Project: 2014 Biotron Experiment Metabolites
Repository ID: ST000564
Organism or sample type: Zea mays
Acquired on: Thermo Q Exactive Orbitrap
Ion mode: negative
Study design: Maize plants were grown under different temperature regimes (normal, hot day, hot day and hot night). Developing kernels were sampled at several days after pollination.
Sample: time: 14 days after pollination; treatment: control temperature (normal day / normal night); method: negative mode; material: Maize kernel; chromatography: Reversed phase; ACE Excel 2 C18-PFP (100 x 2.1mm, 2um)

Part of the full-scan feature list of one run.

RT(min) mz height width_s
8.59 498.1606 6.2e4 5
8.59 637.1035 5.3e4 10
8.59 140.9861 5.1e4 13
8.60 612.1536 1.9e5 4
8.62 113.0171 4.4e4 1
8.62 366.1192 1.8e5 4
8.62 75.0081 1.3e5 7
8.63 176.9520 4.5e4 201
8.64 180.9235 4.4e4 29
8.65 178.9490 1.1e5 248
8.65 176.9602 7.1e4 238
8.66 190.9913 7.1e4 20
8.66 195.0637 3.0e5 5
8.66 121.0294 1.3e5 11
8.66 263.0506 1.3e5 5
8.66 331.0380 4.4e4 5
8.67 365.1809 7.3e4 4
8.68 336.1085 2.0e5 6
8.68 146.9610 1.7e5 40
8.68 204.0663 4.4e4 5
8.69 305.1143 4.5e4 8
8.69 174.0559 4.3e4 12
8.71 453.1008 2.1e5 5
8.71 383.0612 1.4e5 5
8.71 75.0081 1.1e5 2
8.71 521.0881 6.2e4 5
8.73 452.1170 5.4e4 4
8.74 384.1301 1.9e5 5
8.74 126.9793 1.6e5 138
8.74 153.0191 3.0e5 15
8.74 338.1237 1.2e5 5
8.74 202.0908 9.3e4 6
8.75 101.0241 1.1e5 61
8.75 248.9090 6.7e4 102
8.77 96.9597 2.1e5 18
8.77 154.9282 6.0e4 181
8.77 112.9545 4.2e4 8
8.77 112.9724 7.0e4 16
8.77 188.9329 6.6e4 159
8.77 667.1889 4.2e4 3
8.80 432.1143 7.0e4 4
8.81 164.0350 1.0e5 5
8.81 140.9861 4.9e4 3
8.82 258.9158 2.2e5 189
8.82 166.9240 8.8e4 190
8.82 180.8994 7.9e4 163
8.82 361.2225 6.7e4 6
8.83 579.1216 1.2e5 5
8.83 261.1339 4.8e4 5
8.83 647.1115 4.4e4 3
8.83 379.0520 7.2e4 5
8.84 357.0698 2.3e5 5
8.84 165.0554 2.1e5 5
8.84 233.0431 5.9e4 5
8.84 217.1076 5.1e4 5
8.84 502.1360 4.3e4 4
8.87 441.1218 1.1e5 4
8.87 96.9597 2.0e5 18
8.88 171.0661 3.4e5 10
8.88 472.2553 8.4e4 4
8.88 239.0535 5.8e4 9
8.90 264.0876 5.0e4 5
8.91 337.1499 6.1e4 4
8.91 140.9861 5.1e4 6
8.91 112.9543 4.9e4 6
8.93 146.9610 1.7e5 4
8.94 625.1296 1.4e5 6
8.94 368.8891 4.8e4 58
8.94 601.1764 5.0e4 4
8.94 175.0974 4.5e4 17
8.95 112.9822 1.1e5 42
8.95 288.0489 5.6e4 5
8.96 266.0668 4.2e5 5
8.96 441.1310 2.8e5 4
8.96 256.0378 2.4e5 6
8.96 258.0347 7.2e4 5
8.96 188.0349 6.0e4 6
8.96 112.9533 4.9e4 13
8.96 334.0542 1.3e5 6
8.97 157.0867 5.5e4 14
8.98 146.9610 1.7e5 2
8.98 326.9026 1.5e5 200
8.98 75.0081 1.4e5 36
8.98 101.0241 1.0e5 8
8.98 200.1290 7.3e4 5
8.98 140.9861 4.8e4 2
8.99 175.9593 1.9e5 250
8.99 261.1340 1.5e5 4
9.00 303.0987 5.9e4 5
9.00 146.9610 1.7e5 2
9.01 199.0431 3.6e5 5
9.01 160.0404 6.0e4 5
9.01 267.0306 5.5e4 4
9.01 102.9486 5.1e4 178
9.03 140.9861 5.8e4 4
9.04 322.9135 6.0e4 254
9.05 378.9174 2.9e5 215
9.05 92.0066 2.3e5 138
9.06 231.9311 9.1e4 280
9.06 163.0400 7.4e4 5
